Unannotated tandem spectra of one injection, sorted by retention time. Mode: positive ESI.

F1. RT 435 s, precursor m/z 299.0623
++++ >60%	299.0621
++ 5-25%	73.0475 91.0577 115.9024 151.9549 223.9536 229.1336 257.1292 271.1442 283.0318 297.3324

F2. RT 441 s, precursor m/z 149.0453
++++ >60%	91.0581
+++ 25-60%	73.0477 75.0271 93.0377 121.0291 149.0454
++ 5-25%	65.0394

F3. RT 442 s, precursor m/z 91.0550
++++ >60%	91.0545
+++ 25-60%	88.0049
++ 5-25%	57.9355 59.9312 65.0392 73.0472 89.0026
+ <5%	72.9378 76.9959 78.9994

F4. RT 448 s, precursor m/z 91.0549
++++ >60%	91.0547
++ 5-25%	57.9357 59.9312 65.0395 73.0476 88.0049 89.0027

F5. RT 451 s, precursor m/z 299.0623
++++ >60%	299.0624
++ 5-25%	123.0161 220.0314 220.0574 283.0305 285.0262

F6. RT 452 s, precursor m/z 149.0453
++++ >60%	91.0581
+++ 25-60%	73.0476 93.0371 121.0290 149.0452
++ 5-25%	75.0269 93.0703

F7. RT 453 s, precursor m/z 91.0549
++++ >60%	91.0545
++ 5-25%	57.9355 59.9309 65.0395 73.0473 76.9958 88.0049 89.0024

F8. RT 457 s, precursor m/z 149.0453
++++ >60%	91.0581
+++ 25-60%	73.0474 75.0269 93.0373 121.0287 149.0446
++ 5-25%	126.9594

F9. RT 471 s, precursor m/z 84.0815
++++ >60%	84.0815
++ 5-25%	55.0551 56.0504 71.0090

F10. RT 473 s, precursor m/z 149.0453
++++ >60%	91.0582 93.0377
+++ 25-60%	73.0475 121.0288 149.0451
++ 5-25%	65.0393 75.0269 121.0403 121.0648

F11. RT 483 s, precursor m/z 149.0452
++++ >60%	91.0580
+++ 25-60%	73.0473 93.0371 121.0287 149.0451
++ 5-25%	75.0268 115.9155 133.1066

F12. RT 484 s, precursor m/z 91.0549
++++ >60%	91.0545
+++ 25-60%	88.0049
++ 5-25%	57.9355 65.0394 89.0025
+ <5%	59.9311

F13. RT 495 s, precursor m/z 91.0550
++++ >60%	91.0546
+++ 25-60%	88.0049 89.0025
++ 5-25%	57.9355 59.9309 65.0393 73.0473

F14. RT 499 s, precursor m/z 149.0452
++++ >60%	91.0581 149.0453
+++ 25-60%	65.0393 73.0475 75.0268 93.0372 121.0287
++ 5-25%	121.0393

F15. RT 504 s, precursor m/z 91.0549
++++ >60%	91.0546
+++ 25-60%	88.0050
++ 5-25%	57.9356 65.0394 89.0026
+ <5%	73.0475

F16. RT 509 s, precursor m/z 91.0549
++++ >60%	91.0546
+++ 25-60%	65.0394 88.0050 89.0025
++ 5-25%	57.9354 59.9309

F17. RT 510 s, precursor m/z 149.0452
++++ >60%	91.0582
+++ 25-60%	73.0476 93.0367 121.0287 149.0450
++ 5-25%	54.0602 64.0786 65.0391 75.0267 114.0743 121.0378

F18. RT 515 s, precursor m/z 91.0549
++++ >60%	91.0546
+++ 25-60%	88.0049
++ 5-25%	57.9356 59.9309 65.0394 73.0472 89.0027

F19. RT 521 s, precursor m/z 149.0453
++++ >60%	91.0581 93.0372 121.0289 149.0449
+++ 25-60%	65.0394 73.0477 75.0269 121.0386

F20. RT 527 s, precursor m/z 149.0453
++++ >60%	73.0475 91.0580 121.0288
+++ 25-60%	93.0376 149.0452
++ 5-25%	65.0392 71.0180 75.0270 91.0102

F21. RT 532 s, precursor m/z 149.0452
++++ >60%	91.0582 149.0447
+++ 25-60%	73.0476 75.0270 93.0370 121.0286
++ 5-25%	65.0394 66.0668 121.9923

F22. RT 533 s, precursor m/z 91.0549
++++ >60%	91.0547
++ 5-25%	57.9354 65.0392 88.0050 89.0026
+ <5%	59.9307

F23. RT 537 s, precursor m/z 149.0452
++++ >60%	91.0581 121.0288
+++ 25-60%	73.0472 93.0370 149.0451
++ 5-25%	75.0269 93.0705

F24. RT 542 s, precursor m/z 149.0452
++++ >60%	91.0581 121.0290
+++ 25-60%	73.0474 75.0269 93.0372 149.0453
++ 5-25%	121.0398 131.0879

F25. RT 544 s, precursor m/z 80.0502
++++ >60%	53.0030 80.0502
++ 5-25%	53.9981 57.5616 78.4553

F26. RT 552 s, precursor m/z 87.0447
++++ >60%	69.0706 87.0447
++ 5-25%	56.9656 59.0497
+ <5%	55.0550

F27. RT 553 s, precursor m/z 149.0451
++++ >60%	91.0581
+++ 25-60%	73.0475 75.0269 93.0369 121.0288 149.0450
++ 5-25%	65.0392

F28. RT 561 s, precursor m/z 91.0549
++++ >60%	91.0547
+++ 25-60%	88.0049 89.0025
++ 5-25%	57.9356 59.9311 65.0394
+ <5%	60.0418

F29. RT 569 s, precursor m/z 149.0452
++++ >60%	91.0583
+++ 25-60%	73.0476 75.0272 93.0371 121.0290 149.0447
++ 5-25%	50.9604 65.0395 71.8889 93.0719

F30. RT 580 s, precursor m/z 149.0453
++++ >60%	91.0579 121.0288 149.0453
+++ 25-60%	73.0476 75.0271 93.0371
++ 5-25%	121.0391 135.9264

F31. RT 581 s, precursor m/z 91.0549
++++ >60%	91.0546
+++ 25-60%	88.0048 89.0026
++ 5-25%	57.9355 59.9310 65.0392 73.0475 81.0404
+ <5%	62.9311 79.8882

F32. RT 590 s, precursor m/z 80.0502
++++ >60%	80.0502
+++ 25-60%	53.0029
++ 5-25%	53.9982 59.4323

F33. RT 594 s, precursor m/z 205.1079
++++ >60%	171.0143
++ 5-25%	153.0040 155.0192 197.0659
+ <5%	194.0301

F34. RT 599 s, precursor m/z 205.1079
++++ >60%	171.0143
++ 5-25%	153.0038 155.0194 197.0661
+ <5%	137.0085 194.0300

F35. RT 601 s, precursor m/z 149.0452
++++ >60%	91.0584 121.0289
+++ 25-60%	73.0476 75.0271 93.0373 149.0454
++ 5-25%	65.0390 73.9500 91.0050

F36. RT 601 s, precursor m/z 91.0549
++++ >60%	91.0547
+++ 25-60%	65.0394 88.0050 89.0025
++ 5-25%	57.9355 59.9309 71.0733
+ <5%	57.0271

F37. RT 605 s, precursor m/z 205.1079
++++ >60%	171.0142
++ 5-25%	153.0038 155.0193 197.0664
+ <5%	181.0714 194.0297

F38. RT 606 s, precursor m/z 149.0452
++++ >60%	91.0582
+++ 25-60%	65.0393 73.0473 93.0369 121.0283 149.0444
++ 5-25%	75.0266

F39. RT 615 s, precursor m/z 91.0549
++++ >60%	91.0546
+++ 25-60%	65.0392 88.0048
++ 5-25%	57.9355 59.9310 89.0027
+ <5%	73.0477

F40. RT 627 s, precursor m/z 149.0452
++++ >60%	91.0580
+++ 25-60%	73.0476 93.0371 121.0289 149.0450
++ 5-25%	65.0394 75.0265

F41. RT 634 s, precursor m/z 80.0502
++++ >60%	53.0030 80.0502
++ 5-25%	53.9982 68.9147

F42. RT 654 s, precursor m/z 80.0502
++++ >60%	53.0029 80.0502
++ 5-25%	53.9982 54.2725 57.1439

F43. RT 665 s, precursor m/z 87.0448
++++ >60%	69.0706 87.0447
++ 5-25%	56.9655 59.0497
+ <5%	55.0551

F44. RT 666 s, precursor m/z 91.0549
++++ >60%	91.0548
+++ 25-60%	65.0394 88.0049
++ 5-25%	57.9356 59.9310 89.0025

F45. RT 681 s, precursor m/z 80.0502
++++ >60%	53.0030 80.0502
++ 5-25%	53.9983

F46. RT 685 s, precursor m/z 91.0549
++++ >60%	91.0548
++ 5-25%	57.9355 59.9311 65.0394 88.0048 89.0027
+ <5%	73.0475

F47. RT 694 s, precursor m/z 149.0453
++++ >60%	91.0581 121.0290
+++ 25-60%	73.0474 93.0376 149.0452
++ 5-25%	51.9785 65.0393 75.0271

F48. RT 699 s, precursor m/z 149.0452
++++ >60%	91.0578 121.0288
+++ 25-60%	73.0473 93.0369 149.0450
++ 5-25%	63.0490 75.0267 93.0705 121.0384

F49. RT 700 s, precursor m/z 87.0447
++++ >60%	69.0707 87.0448
++ 5-25%	55.0550 56.9657 59.0501

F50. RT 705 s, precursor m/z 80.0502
++++ >60%	53.0031 80.0503
++ 5-25%	53.9983 54.1769

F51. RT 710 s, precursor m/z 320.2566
++++ >60%	320.2567
++ 5-25%	100.8207 218.4890 218.5142 303.3100 303.3458
+ <5%	50.6063 78.5469

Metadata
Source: Synechococcus elongatus
Mass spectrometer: Q Exactive HF
Genotype: cutA knockout
Treatment: CutA protein flow injection
Extract: 80% methanol
Study: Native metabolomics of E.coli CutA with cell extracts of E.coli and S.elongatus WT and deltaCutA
